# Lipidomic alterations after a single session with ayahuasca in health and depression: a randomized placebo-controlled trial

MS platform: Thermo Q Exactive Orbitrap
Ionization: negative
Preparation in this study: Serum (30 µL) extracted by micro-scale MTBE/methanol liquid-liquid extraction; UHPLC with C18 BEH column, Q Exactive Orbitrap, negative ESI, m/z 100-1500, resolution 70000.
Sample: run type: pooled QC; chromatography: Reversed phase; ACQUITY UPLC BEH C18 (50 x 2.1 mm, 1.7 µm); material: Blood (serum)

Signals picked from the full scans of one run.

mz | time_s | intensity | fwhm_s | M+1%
227.0924 | 269 | 6.3e4 | 6 | -
161.0455 | 269 | 6.8e4 | 29 | -
547.8629 | 269 | 6.6e4 | 7 | -
293.9455 | 270 | 8.6e4 | 18 | -
274.8796 | 270 | 6.3e4 | 8 | -
169.9359 | 271 | 6.9e4 | 10 | -
141.0111 | 272 | 2.7e5 | 21 | -
146.9610 | 272 | 9.5e4 | 5 | -
165.0408 | 272 | 8.6e4 | 113 | -
221.0666 | 272 | 6.8e4 | 29 | -
313.2385 | 272 | 6.4e4 | 13 | -
224.0232 | 273 | 9.8e4 | 38 | -
361.0120 | 273 | 9.4e4 | 27 | -
331.1763 | 273 | 6.5e4 | 15 | -
389.1818 | 274 | 7.0e4 | 10 | -
216.9889 | 275 | 9.6e4 | 4 | -
352.9487 | 275 | 9.0e4 | 74 | -
140.9863 | 275 | 8.8e4 | 65 | -
341.1961 | 275 | 6.3e4 | 3 | -
146.9598 | 276 | 1.3e5 | 27 | -
274.9622 | 276 | 7.5e4 | 72 | -
216.9858 | 276 | 7.4e4 | 11 | -
141.0076 | 276 | 7.3e4 | 20 | -
141.0114 | 277 | 2.6e5 | 11 | -
340.2032 | 277 | 1.6e5 | 10 | -
211.9313 | 277 | 9.6e4 | 59 | -
189.0074 | 277 | 6.7e4 | 7 | -
222.9764 | 277 | 6.4e4 | 10 | -
183.0046 | 277 | 7.0e4 | 21 | -
141.0615 | 278 | 1.4e5 | 50 | -
217.0172 | 278 | 1.2e5 | 12 | -
142.9097 | 278 | 7.5e4 | 48 | -
410.1622 | 278 | 7.5e4 | 18 | -
369.3010 | 278 | 6.9e4 | 4 | -
146.9738 | 278 | 6.3e4 | 13 | -
461.2394 | 278 | 6.3e4 | 13 | -
256.9580 | 279 | 8.7e4 | 86 | -
377.2364 | 280 | 7.7e4 | 7 | -
389.0762 | 280 | 7.1e4 | 4 | -
189.9795 | 280 | 6.9e4 | 13 | -
259.1188 | 280 | 6.3e4 | 25 | -
169.1233 | 280 | 7.7e4 | 20 | -
231.0872 | 280 | 6.6e4 | 6 | -
216.9162 | 281 | 1.1e5 | 29 | -
303.1450 | 281 | 7.7e4 | 8 | -
483.2629 | 281 | 6.9e4 | 10 | -
564.3441 | 283 | 9.2e4 | 4 | -
169.0170 | 283 | 7.0e4 | 7 | -
216.9889 | 283 | 1.1e5 | 7 | -
318.0366 | 283 | 8.8e4 | 68 | -
139.0071 | 283 | 6.4e4 | 10 | -
225.1133 | 284 | 9.6e4 | 79 | -
127.9965 | 284 | 6.5e4 | 40 | -
215.1652 | 285 | 8.1e4 | 30 | -
358.9462 | 285 | 6.3e4 | 12 | -
141.0111 | 286 | 2.6e5 | 27 | -
146.9598 | 286 | 1.3e5 | 34 | -
465.2731 | 286 | 8.3e4 | 10 | -
331.1763 | 286 | 7.5e4 | 22 | -
444.8636 | 286 | 6.6e4 | 4 | -
817.5794 | 286 | 1.6e5 | 49 | -
307.2642 | 286 | 1.4e5 | 5 | -
257.1031 | 286 | 8.0e4 | 44 | -
298.2467 | 286 | 6.4e4 | 9 | -
300.0809 | 287 | 9.0e4 | 21 | -
375.2933 | 287 | 6.5e4 | 3 | -
285.2071 | 287 | 6.2e4 | 13 | -
216.9164 | 288 | 1.2e5 | 12 | -
415.2336 | 288 | 9.5e4 | 55 | -
251.1482 | 288 | 6.2e4 | 31 | -
122.0248 | 289 | 7.3e4 | 34 | -
572.8046 | 290 | 7.4e4 | 13 | -
301.1655 | 290 | 6.8e4 | 32 | -
123.0564 | 290 | 6.3e4 | 25 | -
146.9720 | 291 | 1.6e5 | 86 | -
141.0626 | 291 | 1.0e5 | 5 | -
209.0043 | 291 | 8.5e4 | 74 | -
213.1135 | 291 | 7.9e4 | 21 | -
320.9970 | 291 | 6.9e4 | 21 | -
396.1459 | 291 | 6.5e4 | 18 | -
169.0169 | 291 | 6.5e4 | 16 | -
283.1916 | 292 | 8.3e4 | 46 | -
217.0172 | 293 | 1.1e5 | 8 | -
431.2283 | 293 | 7.9e4 | 49 | -
303.1449 | 293 | 7.7e4 | 14 | -
375.2024 | 293 | 7.5e4 | 13 | -
231.0873 | 293 | 7.3e4 | 13 | -
285.2709 | 293 | 6.9e4 | 7 | -
293.9458 | 293 | 6.8e4 | 8 | -
225.1494 | 293 | 6.5e4 | 12 | -
483.2626 | 294 | 8.4e4 | 19 | -
451.8751 | 294 | 6.7e4 | 15 | -
283.1552 | 294 | 6.6e4 | 6 | -
626.3457 | 295 | 9.0e4 | 5 | -
116.0798 | 295 | 8.5e4 | 58 | -
389.1817 | 295 | 7.2e4 | 18 | -
229.0447 | 295 | 7.0e4 | 53 | -
216.9858 | 295 | 6.6e4 | 15 | -
389.0763 | 296 | 8.8e4 | 35 | -
147.0133 | 296 | 6.8e4 | 107 | -
129.0193 | 297 | 8.9e4 | 26 | -
378.9849 | 297 | 8.0e4 | 60 | -
369.3010 | 297 | 7.4e4 | 24 | -
356.9770 | 298 | 1.1e5 | 27 | -
216.9192 | 300 | 1.4e5 | 31 | -
257.2396 | 300 | 1.0e5 | 45 | -
167.0713 | 300 | 7.9e4 | 10 | -
320.9967 | 300 | 7.1e4 | 7 | -
230.0280 | 300 | 6.7e4 | 57 | -
140.9720 | 300 | 1.3e5 | 35 | -
465.2728 | 300 | 1.0e5 | 6 | -
206.9804 | 300 | 8.2e4 | 10 | -
249.1496 | 300 | 8.0e4 | 63 | -
376.8912 | 300 | 6.6e4 | 10 | -
418.9681 | 301 | 7.4e4 | 4 | -
245.1395 | 301 | 6.7e4 | 6 | -
240.9453 | 301 | 6.7e4 | 6 | -
407.2650 | 302 | 9.3e4 | 82 | -
387.2024 | 302 | 7.3e4 | 11 | -
508.8130 | 302 | 6.7e4 | 5 | -
341.1964 | 302 | 6.6e4 | 7 | -
297.2800 | 302 | 6.5e4 | 14 | -
168.0302 | 303 | 1.0e5 | 43 | -
157.0505 | 303 | 9.7e4 | 41 | -
403.1970 | 303 | 8.3e4 | 10 | -
189.0073 | 303 | 8.1e4 | 15 | -
237.9505 | 303 | 8.0e4 | 20 | -
372.8655 | 303 | 7.9e4 | 44 | -
413.2207 | 303 | 7.1e4 | 18 | -
391.3155 | 303 | 8.8e4 | 32 | -
182.9886 | 303 | 7.4e4 | 9 | -
141.0262 | 303 | 6.7e4 | 19 | -
541.3230 | 303 | 6.3e4 | 24 | -
161.0455 | 304 | 6.5e4 | 13 | -
157.9941 | 305 | 6.9e4 | 78 | -
225.1495 | 305 | 6.3e4 | 7 | -
341.2695 | 306 | 7.6e4 | 4 | -
375.1660 | 306 | 7.3e4 | 26 | -
428.9150 | 306 | 6.3e4 | 12 | -
319.0339 | 306 | 6.3e4 | 7 | -
171.0663 | 307 | 8.3e4 | 69 | -
818.5861 | 307 | 8.1e4 | 7 | -
229.1079 | 307 | 6.7e4 | 30 | -
552.3307 | 308 | 1.0e5 | 7 | -
130.0954 | 308 | 6.8e4 | 4 | -
141.0111 | 308 | 2.5e5 | 9 | -
538.9984 | 308 | 1.8e5 | 108 | -
300.2626 | 308 | 7.5e4 | 69 | -
327.2542 | 308 | 7.2e4 | 18 | -
156.9516 | 308 | 6.7e4 | 7 | -
435.8608 | 309 | 8.2e4 | 27 | -
352.9487 | 309 | 7.2e4 | 9 | -
343.1759 | 309 | 6.7e4 | 9 | -
375.1847 | 310 | 3.5e5 | 7 | 34
578.3458 | 310 | 1.5e5 | 6 | -
361.0120 | 310 | 9.6e4 | 60 | -
116.9286 | 310 | 7.0e4 | 14 | -
290.9056 | 310 | 6.9e4 | 7 | -
864.5767 | 310 | 6.3e4 | 7 | -
357.1919 | 311 | 8.8e4 | 37 | -
387.2026 | 311 | 7.3e4 | 17 | -
294.1791 | 311 | 6.7e4 | 7 | -
314.8732 | 311 | 6.4e4 | 4 | -
602.3465 | 311 | 2.5e5 | 9 | -
251.1480 | 312 | 6.9e4 | 13 | -
111.0200 | 312 | 6.8e4 | 54 | -
163.0400 | 313 | 9.8e4 | 13 | -
230.0281 | 313 | 7.2e4 | 13 | -
197.1182 | 313 | 6.5e4 | 24 | -
365.2464 | 314 | 1.4e5 | 5 | -
223.0283 | 314 | 6.3e4 | 4 | -
293.9456 | 314 | 8.2e4 | 10 | -
153.0920 | 314 | 7.1e4 | 13 | -
141.0112 | 315 | 2.5e5 | 15 | -
141.0258 | 316 | 7.5e4 | 3 | -
654.8084 | 316 | 6.2e4 | 7 | -
237.9504 | 317 | 8.7e4 | 24 | -
215.1652 | 317 | 8.1e4 | 17 | -
352.9488 | 317 | 6.7e4 | 9 | -
146.9610 | 317 | 1.1e5 | 7 | -
572.8045 | 317 | 9.5e4 | 31 | -
396.8769 | 317 | 7.6e4 | 10 | -
405.2677 | 318 | 6.6e4 | 7 | -
451.8751 | 319 | 6.9e4 | 7 | -
413.2207 | 320 | 7.7e4 | 11 | -
347.8781 | 320 | 6.7e4 | 23 | -
182.9887 | 320 | 6.7e4 | 6 | -
301.1655 | 320 | 6.4e4 | 13 | -
375.1845 | 321 | 1.8e5 | 5 | -
255.1238 | 321 | 8.1e4 | 116 | -
406.9361 | 321 | 7.6e4 | 16 | -
283.1916 | 321 | 6.5e4 | 27 | -
100.9337 | 321 | 6.4e4 | 12 | -
472.9167 | 321 | 6.3e4 | 9 | -
146.9599 | 322 | 1.3e5 | 18 | -
280.2363 | 322 | 1.2e5 | 77 | -
433.9553 | 322 | 9.2e4 | 15 | -
213.0156 | 322 | 8.8e4 | 10 | -
410.1625 | 322 | 6.7e4 | 11 | -
214.1894 | 322 | 6.6e4 | 22 | -
